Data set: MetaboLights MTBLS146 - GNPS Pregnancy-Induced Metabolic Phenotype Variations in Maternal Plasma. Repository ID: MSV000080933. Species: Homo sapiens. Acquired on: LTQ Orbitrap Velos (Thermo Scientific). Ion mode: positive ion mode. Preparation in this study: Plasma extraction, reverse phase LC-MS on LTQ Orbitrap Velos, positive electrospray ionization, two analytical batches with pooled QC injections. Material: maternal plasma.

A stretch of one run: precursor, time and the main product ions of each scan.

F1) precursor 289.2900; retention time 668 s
89.1103 (3), 106.1371 (100), 107.1354 (7), 226.2833 (3)

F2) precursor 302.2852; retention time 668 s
103.0884 (12), 104.0809 (34), 115.0763 (4), 131.0662 (21), 132.0921 (83), 141.1381 (3), 150.0876 (7), 155.1302 (5), 158.1461 (12), 173.1251 (11), 176.1382 (8), 183.1179 (22), 201.1343 (100), 202.1467 (44), 219.1310 (4), 220.1862 (5), 228.2037 (9), 240.2425 (7), 246.2489 (15), 258.2559 (5), 284.3493 (27), 285.3058 (39)

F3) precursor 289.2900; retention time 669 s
91.1106 (1), 107.1470 (100), 179.1355 (1), 189.1137 (1), 202.2390 (2), 205.2080 (3), 229.2282 (1), 272.0446 (10)

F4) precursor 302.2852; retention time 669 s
90.0528 (4), 103.1153 (10), 104.1048 (29), 106.1410 (3), 131.1009 (19), 132.1210 (79), 141.1633 (3), 150.0889 (6), 155.1372 (4), 158.1214 (13), 159.1541 (3), 173.1334 (13), 176.1498 (9), 183.1535 (21), 201.1313 (100), 202.1510 (41), 219.1575 (3), 220.1728 (4), 228.2836 (9), 246.2664 (16), 258.2596 (4), 285.2639 (33)

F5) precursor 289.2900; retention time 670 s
102.1411 (23), 103.1408 (1), 106.1351 (100), 107.1376 (8), 271.3284 (40), 271.9874 (1)

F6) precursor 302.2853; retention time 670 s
90.0558 (4), 103.1054 (11), 104.1036 (33), 115.1419 (3), 131.1008 (19), 132.1057 (86), 141.0779 (3), 150.1064 (6), 155.1601 (5), 158.1280 (14), 159.1231 (4), 173.1476 (13), 176.1246 (9), 183.1277 (20), 201.1432 (100), 202.1445 (45), 219.1516 (3), 220.2072 (5), 228.2442 (9), 246.2533 (18), 258.2200 (5), 285.2380 (29)

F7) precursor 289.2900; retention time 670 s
110.0199 (27), 119.1128 (26), 133.0897 (47), 168.2060 (14), 173.2220 (14), 183.1825 (16), 188.1458 (23), 204.2629 (14), 214.1916 (12), 229.2150 (17), 233.2540 (18), 235.2657 (25), 247.3104 (43), 257.1078 (100), 259.3116 (29), 261.2242 (97)

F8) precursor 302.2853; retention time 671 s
90.1028 (4), 101.1332 (1), 103.1353 (11), 115.1155 (4), 130.1594 (1), 131.1497 (22), 132.1568 (88), 155.1766 (5), 158.1961 (11), 173.1760 (12), 176.2130 (9), 183.1889 (23), 184.1757 (2), 201.1906 (100), 202.1813 (41), 219.2138 (4), 220.2229 (4), 225.2621 (1), 228.2806 (9), 241.2849 (3), 271.1805 (1), 285.3047 (28)

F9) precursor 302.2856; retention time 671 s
90.0640 (4), 103.1240 (10), 104.1114 (29), 115.1569 (4), 116.1442 (3), 131.1175 (20), 132.0949 (86), 141.1528 (4), 150.1281 (8), 155.1266 (4), 158.1754 (12), 170.1418 (3), 173.1490 (13), 176.1591 (9), 183.1561 (22), 201.1635 (100), 202.1403 (40), 220.2177 (5), 228.2180 (8), 246.2539 (18), 258.3019 (3), 285.2520 (29)

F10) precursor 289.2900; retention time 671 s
88.1139 (45), 89.0869 (2), 106.1412 (100), 107.1219 (5), 271.3412 (27)

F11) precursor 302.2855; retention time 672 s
90.0970 (4), 104.1116 (30), 115.1150 (4), 116.1475 (3), 131.1126 (22), 132.1023 (82), 141.1468 (4), 150.1201 (7), 155.1139 (6), 158.1688 (12), 173.1346 (14), 176.1707 (8), 183.1857 (23), 201.1695 (100), 202.1787 (42), 219.2625 (4), 220.2563 (4), 228.2661 (9), 246.2884 (18), 258.3088 (4), 284.3559 (14), 285.2702 (25)

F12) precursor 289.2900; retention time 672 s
88.1115 (19), 102.1400 (10), 106.1120 (46), 107.0915 (2), 244.3022 (7), 270.3405 (100), 271.3183 (14)

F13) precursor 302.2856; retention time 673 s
103.1148 (12), 104.0854 (31), 115.0809 (3), 131.0978 (20), 132.0830 (89), 141.1249 (4), 150.0684 (9), 155.1191 (7), 158.1839 (11), 159.1664 (4), 173.1399 (13), 176.1673 (10), 183.1406 (23), 201.1534 (100), 202.1371 (44), 219.1757 (4), 220.1682 (4), 228.2289 (10), 246.2426 (13), 258.2372 (5), 284.3545 (14), 285.2580 (22)

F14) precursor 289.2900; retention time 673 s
88.1018 (19), 89.1031 (1), 102.1350 (12), 106.1238 (42), 107.0945 (3), 226.2716 (1), 270.3395 (100), 271.3258 (22)

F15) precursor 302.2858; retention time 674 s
90.0858 (4), 103.0729 (11), 104.0859 (30), 115.0774 (4), 131.1193 (21), 132.1015 (87), 150.0740 (7), 155.1337 (6), 158.1194 (12), 170.1685 (3), 173.1461 (15), 176.1553 (11), 183.1323 (23), 201.1228 (100), 202.1079 (44), 219.1421 (4), 220.1691 (5), 228.2319 (11), 240.2569 (8), 246.2612 (17), 284.3299 (12), 285.2108 (19)

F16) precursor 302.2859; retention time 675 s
90.0891 (4), 103.1154 (10), 104.0955 (31), 115.0060 (3), 129.0716 (3), 131.1350 (20), 132.1201 (88), 141.1414 (5), 150.1208 (6), 155.1690 (5), 158.1533 (12), 159.1417 (4), 173.1255 (13), 176.1546 (10), 183.1857 (22), 201.1805 (100), 202.1477 (38), 219.2385 (3), 220.1971 (5), 246.2864 (16), 258.2191 (3), 285.2950 (17)

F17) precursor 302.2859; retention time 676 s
90.0755 (5), 103.0907 (11), 104.1098 (28), 115.1411 (4), 116.1212 (3), 131.1302 (22), 132.1080 (88), 150.1335 (9), 155.0882 (6), 158.1722 (13), 173.1714 (14), 176.1657 (10), 183.1348 (20), 201.1503 (100), 202.1483 (44), 219.1536 (3), 220.1942 (5), 228.2126 (9), 240.2991 (7), 246.2776 (17), 258.2216 (3), 285.2841 (14)

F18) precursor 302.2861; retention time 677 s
90.1158 (4), 103.0981 (11), 104.1222 (33), 115.1058 (4), 116.1357 (3), 129.1010 (3), 131.1418 (25), 132.1016 (91), 141.1217 (5), 150.1278 (8), 155.1187 (6), 158.1636 (12), 159.1701 (4), 173.1501 (12), 183.1621 (22), 201.1662 (100), 202.1438 (42), 219.1868 (4), 220.1800 (4), 228.2557 (10), 246.2624 (17), 285.2528 (13)

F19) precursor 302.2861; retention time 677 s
90.1084 (4), 103.0993 (13), 104.0811 (34), 115.0887 (4), 116.1015 (3), 131.1142 (23), 132.0876 (92), 141.1359 (4), 150.1135 (8), 155.1457 (6), 158.1526 (13), 173.1353 (15), 176.1416 (10), 183.1579 (24), 201.1427 (100), 202.1571 (46), 219.1407 (4), 220.1747 (4), 228.2324 (8), 240.2657 (6), 246.2527 (16), 285.2387 (12)

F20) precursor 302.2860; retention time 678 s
90.0714 (4), 103.1004 (14), 104.0935 (33), 115.0796 (5), 131.1116 (26), 132.1052 (96), 141.1234 (4), 150.0902 (8), 155.1207 (5), 158.1423 (14), 173.1502 (12), 176.1299 (12), 183.1347 (20), 201.1474 (100), 202.1075 (44), 219.1659 (4), 220.1768 (4), 228.2266 (9), 240.3053 (5), 246.2809 (17), 284.3570 (10), 285.2535 (9)

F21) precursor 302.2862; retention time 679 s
90.0534 (4), 103.0909 (15), 104.0796 (38), 131.1078 (27), 132.0974 (100), 141.1071 (4), 150.0775 (9), 155.1185 (6), 158.1308 (13), 159.1730 (4), 173.1500 (12), 176.1000 (9), 183.1604 (21), 201.1193 (100), 202.1190 (44), 219.0692 (3), 220.1844 (5), 228.1799 (10), 240.2947 (6), 246.2538 (17), 284.3563 (12), 285.2317 (8)

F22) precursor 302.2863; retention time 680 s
90.0695 (4), 103.1087 (15), 104.0876 (35), 131.1254 (25), 132.1200 (100), 141.1343 (4), 150.1396 (8), 155.1351 (5), 158.1780 (16), 159.1550 (3), 170.2107 (3), 173.1385 (11), 176.1469 (12), 183.1506 (19), 201.1653 (93), 202.1554 (41), 228.2514 (8), 240.2928 (5), 246.3072 (15), 258.3047 (4), 284.3447 (12), 285.2764 (7)

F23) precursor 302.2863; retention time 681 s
103.1320 (14), 104.1045 (37), 116.1441 (4), 131.1148 (28), 132.0856 (100), 141.1185 (3), 150.0832 (8), 155.1882 (5), 158.1009 (15), 159.0985 (3), 173.1304 (12), 176.1445 (12), 183.1624 (19), 201.1236 (81), 202.1393 (39), 220.1809 (3), 228.2130 (8), 240.2740 (8), 246.2529 (14), 258.2768 (4), 284.3280 (15), 285.3567 (4)

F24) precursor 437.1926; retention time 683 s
159.1884 (1), 169.0114 (1), 229.1178 (1), 243.1525 (4), 259.1984 (2), 261.2278 (1), 303.1598 (100), 304.1422 (4), 377.2690 (5), 381.1792 (1), 391.2823 (3), 393.2621 (1), 401.3173 (2), 405.1931 (4), 407.1985 (12), 409.1852 (2), 418.3422 (1), 419.2511 (8)

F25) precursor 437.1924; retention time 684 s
159.0955 (1), 168.9797 (1), 243.0791 (3), 259.1342 (2), 303.1722 (100), 304.3324 (4), 377.1971 (5), 391.3686 (2), 401.2305 (1), 405.1025 (5), 407.2297 (9), 409.2049 (3), 419.2002 (11)

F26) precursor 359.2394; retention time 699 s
167.1056 (4), 185.1515 (33), 209.2521 (4), 247.1060 (4), 261.2018 (4), 262.3078 (5), 285.3112 (6), 288.3546 (4), 299.1141 (100), 301.2579 (4), 303.3497 (12), 313.0752 (31), 315.2755 (16), 317.3244 (4), 327.2641 (34), 328.2947 (5), 329.1765 (5), 330.3988 (5), 331.2982 (6), 341.3543 (60), 342.2950 (3), 343.2809 (5)

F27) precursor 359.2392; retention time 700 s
167.1640 (7), 185.1688 (32), 215.1778 (6), 228.9508 (5), 247.2089 (5), 262.2776 (4), 271.2751 (6), 285.2376 (4), 297.3294 (5), 299.0052 (100), 301.3326 (5), 303.3254 (10), 311.1014 (4), 313.0869 (15), 313.7949 (5), 314.9567 (21), 317.1685 (4), 327.2868 (40), 329.1132 (6), 331.1993 (4), 341.3014 (57), 342.2305 (5)

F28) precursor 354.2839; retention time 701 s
103.1048 (100), 119.0685 (1), 175.1077 (81), 322.2609 (1), 335.2529 (2), 337.3609 (20)

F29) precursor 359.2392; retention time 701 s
163.2072 (4), 167.1865 (7), 175.1890 (4), 185.1859 (28), 212.8120 (6), 215.2742 (5), 257.2895 (8), 285.2540 (9), 297.2959 (4), 299.1048 (100), 303.3164 (12), 313.2297 (19), 314.3282 (7), 315.2136 (10), 317.3054 (7), 323.3094 (11), 327.2178 (54), 329.2549 (9), 331.2788 (6), 341.3490 (52), 343.2663 (5), 350.0397 (5)

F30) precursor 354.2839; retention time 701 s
103.1108 (100), 119.1095 (1), 163.1813 (2), 175.1220 (83), 322.2522 (1), 336.7106 (6), 337.3469 (20)
